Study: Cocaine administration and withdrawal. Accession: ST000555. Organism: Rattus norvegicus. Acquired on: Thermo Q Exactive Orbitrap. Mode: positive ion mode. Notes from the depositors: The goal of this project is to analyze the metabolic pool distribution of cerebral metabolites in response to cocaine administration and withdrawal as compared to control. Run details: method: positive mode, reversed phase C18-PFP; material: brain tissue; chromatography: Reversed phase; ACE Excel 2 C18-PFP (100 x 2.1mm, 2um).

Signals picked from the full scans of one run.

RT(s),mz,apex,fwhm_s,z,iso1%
77,312.1,1.6e5,3,1,15
77,990.7,1.6e5,3,-,-
77,332.0,2.2e5,3,1,19
77,391.0,1.8e5,3,1,20
77,330.2,1.4e5,2,-,-
77,221.2,1.3e5,2,-,-
78,330.8,3.3e5,2,-,-
78,225.1,1.2e7,2,1,10
78,353.7,5.5e5,2,-,-
78,241.1,5.2e5,4,1,14
78,223.1,4.3e5,2,-,-
78,162.0,3.3e5,2,-,-
78,448.8,2.6e5,2,1,22
78,387.1,2.2e5,2,1,18
79,130.2,8.3e5,2,1,8
79,147.1,1.5e5,2,-,-
79,353.0,1.3e5,2,-,-
80,233.2,4.9e5,2,1,13
80,374.1,3.7e5,2,1,26
80,429.8,9.8e5,2,1,21
80,488.7,6.0e5,2,1,23
80,222.1,3.8e5,2,-,-
80,429.0,2.3e5,2,-,-
80,917.2,1.7e5,2,1,40
80,488.0,1.3e5,2,-,-
81,186.1,6.4e6,2,1,10
81,425.7,4.1e5,2,1,13
81,669.4,1.5e5,2,-,-
81,268.1,1.3e5,3,1,30
81,371.0,1.3e5,2,1,28
81,182.1,3.0e6,2,1,11
81,245.1,1.5e6,3,1,14
81,238.1,1.3e5,2,-,-
81,326.1,1.6e5,2,1,20
82,118.2,8.7e5,2,-,-
82,387.0,2.8e5,2,1,10
83,196.1,7.5e5,2,1,11
83,174.2,1.8e5,2,-,-
83,255.4,1.2e5,2,1,21
83,238.1,1.2e6,2,1,11
83,119.1,7.3e5,2,1,6
83,136.1,3.2e5,2,1,10
83,150.9,2.3e5,2,-,-
83,383.0,1.2e5,2,1,25
84,181.2,1.8e5,5,-,-
84,386.0,2.7e5,1,-,-
85,164.1,2.5e5,2,1,16
85,357.1,1.4e5,2,1,24
85,145.2,1.5e5,9,-,-
86,135.1,2.0e5,2,-,-
86,152.1,1.8e5,2,-,-
87,312.8,3.8e5,2,-,-
87,468.4,3.6e5,1,-,-
87,96.2,1.7e5,8,-,-
87,268.1,1.2e5,2,-,-
87,423.9,1.5e5,2,1,21
87,406.9,1.2e5,2,1,22
88,252.2,3.8e5,2,1,9
88,537.9,3.0e5,1,-,-
88,501.1,1.4e5,2,1,29
88,132.1,2.7e7,2,1,6
88,262.8,1.2e6,2,1,12
88,86.2,1.2e5,2,-,-
88,262.2,2.2e5,2,-,-
90,284.1,1.8e6,2,1,13
90,269.0,3.6e6,2,1,13
90,551.8,8.4e5,1,1,22
90,536.2,3.3e5,2,-,-
90,819.4,1.5e5,1,1,22
90,536.9,2.4e6,2,1,24
90,698.7,1.2e5,1,-,-
91,402.7,1.7e6,2,1,15
91,135.1,2.7e7,2,1,7
91,399.7,5.9e5,2,1,12
91,268.3,2.8e5,1,-,-
91,194.8,1.3e5,2,-,-
91,265.8,1.2e6,2,1,15
91,262.8,8.9e5,2,1,14
91,262.2,2.2e5,2,-,-
91,192.0,1.3e5,3,1,18
92,132.2,3.0e7,2,1,6
92,86.2,1.3e5,3,-,-
94,159.1,6.2e5,2,1,10
94,467.7,1.2e5,3,1,20
94,253.0,1.2e5,2,1,27
95,126.1,4.2e5,2,1,12
95,310.2,6.1e5,5,1,19
96,212.1,1.6e5,2,-,-
96,294.1,4.2e6,2,1,13
96,180.1,5.1e5,2,1,21
97,371.1,4.8e5,2,1,20
97,288.1,3.1e5,2,1,15
98,285.0,2.8e5,2,1,16
99,210.1,1.7e5,1,-,-
100,183.1,3.1e5,2,-,-
101,198.1,3.8e5,2,1,14
101,285.1,2.3e5,2,1,16
101,179.2,1.2e5,2,-,-
104,243.3,1.5e5,2,1,9
105,209.1,6.1e6,2,1,11
105,416.8,1.5e5,1,1,23
105,298.0,1.4e5,2,1,21
106,249.1,1.7e5,2,-,-
110,251.2,1.4e5,2,1,19
110,96.1,2.3e5,12,-,-
111,239.1,1.3e5,2,1,14
111,360.2,3.1e5,2,1,17
111,413.9,2.0e5,2,1,23
111,174.2,2.3e7,2,1,8
112,347.0,6.2e5,2,1,21
112,172.4,1.6e5,2,-,-
112,151.2,1.4e5,2,-,-
112,346.2,1.4e5,2,-,-
112,247.1,2.9e5,2,1,14
113,166.1,2.4e7,2,1,9
113,330.8,8.5e5,2,1,18
113,120.2,1.3e5,2,1,17
114,198.1,4.4e6,2,1,10
114,441.7,4.3e5,2,1,22
114,362.9,2.2e5,3,-,-
114,362.2,1.4e5,2,-,-
114,225.1,1.3e5,2,-,-
114,277.1,2.6e5,2,1,18
114,95.7,1.2e5,7,-,-
116,328.1,1.4e6,2,1,17
116,360.1,2.6e5,2,1,20
116,428.6,1.5e5,2,-,-
118,520.0,7.7e5,2,1,25
118,210.1,1.3e5,2,1,24
118,269.1,1.2e6,2,1,13
119,196.1,4.1e5,2,1,12
119,212.1,1.2e5,3,-,-
120,133.1,2.3e5,2,-,-
120,150.0,2.0e5,2,-,-
121,594.1,1.8e5,2,1,24
122,220.1,4.5e6,2,1,10
122,438.6,3.7e5,2,1,19
122,461.0,1.8e5,2,1,19
122,384.2,2.5e5,2,1,21
122,519.9,1.4e5,2,1,21
123,358.0,2.0e6,2,1,22
123,374.9,1.0e6,2,1,16
123,714.9,6.7e5,2,1,34
123,357.4,2.2e5,4,-,-
123,374.2,1.8e5,2,-,-
123,316.3,1.7e5,2,1,14
124,342.0,1.3e5,2,1,24
125,189.2,1.7e5,2,1,16
125,212.1,1.3e5,2,-,-
127,238.2,2.1e5,2,-,-
128,403.2,1.6e5,2,1,31
128,357.9,2.8e5,2,1,18
129,162.1,3.5e5,2,-,-
131,227.2,2.3e5,7,-,-
131,501.2,1.6e5,2,1,25
131,416.1,1.4e5,2,1,30
132,367.1,8.3e5,2,1,21
133,210.1,1.5e7,2,1,12
133,419.0,6.9e5,2,1,28
133,209.3,1.7e6,2,-,-
133,196.2,9.5e5,2,1,12
133,405.0,3.4e5,2,1,27
133,418.2,1.5e5,3,-,-
133,413.9,4.4e5,1,1,27
133,399.9,3.5e5,1,1,23
134,205.1,3.4e7,2,1,11
134,408.8,2.5e6,2,1,23
134,288.2,3.0e5,2,1,28
134,188.2,2.4e5,2,1,15
134,281.2,1.4e5,2,1,14
135,256.1,2.3e5,2,1,13
135,95.8,1.9e5,7,-,-
136,457.4,1.2e5,3,1,19
138,316.2,1.6e5,2,1,23
138,612.2,1.8e5,3,1,17
139,482.0,4.7e5,2,1,6
139,459.6,3.8e5,2,-,-
139,367.9,1.9e5,3,1,11
139,361.8,1.4e5,2,-,-
142,130.2,3.2e6,2,1,9
144,95.7,1.3e5,4,-,-
144,146.1,1.2e5,2,-,-
146,527.0,2.2e5,3,1,17
146,395.6,2.2e5,3,-,-
147,267.1,1.3e5,2,1,21
147,413.1,1.6e5,3,1,19
147,375.1,1.2e5,2,1,27
148,114.2,4.3e5,2,1,12
148,300.1,3.7e5,2,1,18
148,240.9,1.3e5,2,1,14
148,224.1,3.3e5,2,1,15
149,261.2,2.1e5,2,-,-
149,596.2,1.3e5,2,-,-
149,354.1,2.6e5,2,1,19
150,227.2,3.8e5,18,1,17
151,481.0,2.7e5,2,-,-
153,197.1,7.9e5,2,-,-
153,198.1,2.5e5,2,-,-
153,402.5,2.3e5,3,-,-
153,536.4,4.0e5,3,-,-
153,442.5,3.3e5,3,-,-
153,736.4,2.5e5,3,-,-
153,416.1,6.0e5,2,1,27
154,170.2,2.3e6,2,1,12
154,552.7,1.0e6,3,-,-
154,187.0,8.3e5,2,1,12
154,337.8,4.5e5,2,1,21
154,360.0,2.8e5,1,1,37
154,593.5,2.6e5,3,1,16
154,364.2,1.7e5,4,-,-
154,447.9,1.5e5,2,-,-
154,365.5,1.4e5,2,-,-
154,736.9,1.4e5,1,1,17
154,448.9,1.2e5,2,1,45
154,169.2,8.6e6,2,-,-
154,186.0,3.2e6,2,-,-
154,336.8,1.1e6,2,-,-
154,359.0,5.5e5,2,-,-
154,191.2,2.0e5,2,-,-
154,363.3,2.0e5,2,-,-
154,447.1,1.7e5,2,-,-
155,168.2,1.8e6,3,-,-
155,167.3,1.7e5,3,-,-
155,353.8,1.3e5,3,-,-
155,261.2,5.3e5,2,1,14
155,368.1,8.2e5,3,-,-
155,444.6,2.5e5,2,1,26
156,185.1,7.3e6,2,-,-
156,368.8,3.2e6,2,1,19
156,201.9,1.3e6,2,1,12
156,385.6,4.5e5,2,1,13
156,390.9,3.0e5,2,1,25
156,207.1,1.8e5,2,1,16
156,606.1,1.7e5,3,-,-
157,524.0,3.1e5,2,-,-
157,531.6,2.1e5,2,-,-
157,401.8,2.3e5,3,1,26
158,755.7,1.3e5,3,-,-
158,567.0,4.6e5,2,-,-
158,831.0,2.6e5,3,1,57
158,453.9,1.5e5,3,-,-
158,415.7,2.9e6,2,1,20
158,357.0,2.3e6,2,1,19
158,414.0,4.2e5,2,-,-
158,755.4,1.5e5,4,-,-
158,830.6,1.3e5,2,-,-
159,344.2,4.6e5,2,1,15
160,235.2,6.5e5,2,1,20
160,295.1,1.3e5,2,1,20
161,488.7,5.1e5,2,-,-
162,651.0,2.4e5,2,-,-
162,190.1,5.1e5,4,1,12
162,429.8,5.5e5,2,-,-
162,644.1,3.9e5,2,1,15
162,302.3,3.0e5,2,1,25
162,267.9,2.2e5,2,1,10
162,251.1,1.9e5,2,1,19
163,700.5,1.3e5,3,-,-
163,674.1,1.2e5,3,-,-
163,449.7,3.0e5,1,-,-
164,362.0,2.9e6,3,1,17
164,364.1,1.2e6,3,1,16
164,200.1,4.2e7,2,1,9
164,202.1,1.3e7,2,1,10
164,398.7,1.1e6,2,-,-
164,400.7,9.4e5,2,1,15
164,154.2,1.5e5,2,-,-
164,698.9,1.8e5,4,-,-
164,559.4,1.8e5,4,-,-
164,398.0,1.3e5,3,-,-
166,656.6,1.6e6,2,1,4
166,525.5,6.5e5,2,1,4
166,502.9,2.6e5,2,-,-
166,670.1,1.5e5,4,-,-
166,669.8,1.4e5,3,-,-
166,618.4,1.2e5,2,-,-
167,495.7,7.6e5,2,-,-
167,660.4,3.3e5,3,1,27
167,643.1,3.3e5,2,-,-
167,166.1,2.7e5,8,-,-
167,245.1,2.6e5,2,1,12
168,539.1,5.2e5,2,1,26
169,536.1,2.4e5,3,-,-
169,970.3,5.2e5,4,-,-
169,388.2,5.2e5,2,1,16
169,655.6,3.4e5,3,-,-
170,492.2,7.2e5,2,-,-
170,486.4,4.7e5,3,-,-
170,808.7,2.4e5,4,-,-
170,149.1,1.2e5,9,-,-
170,648.1,5.2e5,3,-,-
170,679.3,2.6e5,2,1,32
171,510.0,5.3e5,3,1,7
171,532.6,1.7e5,3,-,-
171,339.2,1.5e5,2,-,-
172,95.9,3.1e5,6,-,-
172,377.2,4.9e6,2,1,20
172,752.7,3.3e5,2,1,34
172,752.0,1.7e5,2,-,-
173,506.5,4.9e5,2,-,-
173,570.6,1.5e5,3,1,27
173,789.5,1.5e5,3,1,29
174,592.5,4.0e5,3,-,-
174,236.0,2.4e5,2,-,-
174,674.7,1.7e5,2,-,-
174,628.1,1.5e5,2,1,30
174,500.7,1.3e5,2,-,-
174,445.2,1.2e5,2,1,29
174,667.2,2.4e5,2,-,-
175,973.0,6.8e5,3,1,9
175,811.0,3.3e5,3,-,-
175,818.4,2.7e5,2,-,-
175,654.9,1.9e5,2,-,-
175,373.1,1.5e5,4,1,29
176,375.2,1.4e5,2,1,30
176,486.5,1.5e5,2,-,-
176,641.9,1.3e5,4,-,-
177,244.0,1.1e7,2,1,14
177,246.0,1.0e7,2,1,10
177,488.6,2.7e5,2,-,-
177,441.8,1.6e5,2,-,-
177,490.6,1.3e5,2,-,-
177,642.1,1.3e5,4,-,-
177,197.1,2.3e5,2,-,-
177,440.8,1.9e5,2,-,-
177,439.8,1.5e5,2,-,-
177,877.4,3.4e5,2,1,23
177,196.0,3.2e5,3,-,-
178,432.3,5.2e5,2,1,19
178,702.2,2.8e5,2,-,-
178,479.8,1.7e5,2,-,-
179,599.5,1.1e6,2,-,-
179,798.9,5.1e5,3,-,-
179,598.9,1.2e5,3,-,-
179,638.5,1.2e5,2,-,-
180,708.8,1.5e5,2,-,-
181,595.4,3.0e5,2,-,-
181,186.1,1.2e5,24,-,-
181,596.1,7.0e5,3,-,-
181,794.2,2.8e5,3,1,45
182,95.6,2.0e5,5,-,-
182,214.1,2.3e5,2,1,22
182,237.1,3.7e5,2,1,17
183,714.2,1.3e5,3,-,-
184,96.0,2.9e5,7,-,-
184,713.5,1.6e5,3,-,-
184,771.0,9.1e5,2,-,-
184,616.9,2.3e5,2,-,-
185,476.3,4.7e5,2,1,22
187,813.5,1.9e5,3,1,13
188,376.1,2.9e5,2,1,20
188,160.2,1.8e5,2,-,-
189,234.1,3.6e6,2,1,11
189,217.2,2.3e6,2,1,10
189,267.1,1.2e6,2,1,15
189,139.2,6.5e5,2,1,11
189,239.1,2.5e5,2,1,12
189,283.9,1.8e5,2,1,28
189,170.9,1.6e5,2,-,-
189,795.7,1.4e5,2,-,-
189,454.9,1.3e5,2,1,24
191,736.6,1.8e5,2,1,24
192,520.3,3.8e5,2,1,27
193,588.0,2.0e5,3,-,-
198,564.3,2.9e5,2,1,31
201,151.2,1.9e6,2,1,17
201,150.2,1.8e5,3,-,-
203,95.9,2.9e5,8,-,-
203,608.3,2.2e5,2,1,38
203,313.2,1.4e5,3,1,24
206,470.0,6.5e5,2,1,23
206,453.4,4.0e5,2,1,27
206,475.4,2.2e5,2,1,28
207,247.1,1.3e5,2,1,21
207,871.0,1.3e5,2,-,-
208,130.2,1.6e5,2,-,-
208,335.3,2.4e5,2,1,10
208,652.3,1.6e5,2,1,29
209,166.2,1.4e5,2,-,-
209,352.2,1.5e5,2,1,18
210,182.2,2.7e6,2,1,14
210,199.0,2.5e6,3,1,15
210,361.8,4.2e5,2,1,29
210,204.1,2.3e5,2,-,-
210,597.9,1.7e5,2,1,53
210,383.9,1.5e5,2,-,-
210,181.2,9.4e6,2,-,-
210,198.0,8.3e6,3,-,-
210,180.2,1.2e6,3,-,-
210,377.7,7.8e5,2,1,34
210,203.1,7.7e5,2,-,-
210,382.9,3.4e5,2,-,-
210,594.9,2.3e5,3,-,-
210,595.9,2.1e5,2,-,-
210,596.9,2.0e5,3,-,-
210,594.0,1.7e5,3,-,-
211,360.8,6.1e5,3,-,-
211,135.2,4.0e5,2,-,-
211,359.8,1.7e5,3,-,-
211,255.1,1.3e5,2,1,25
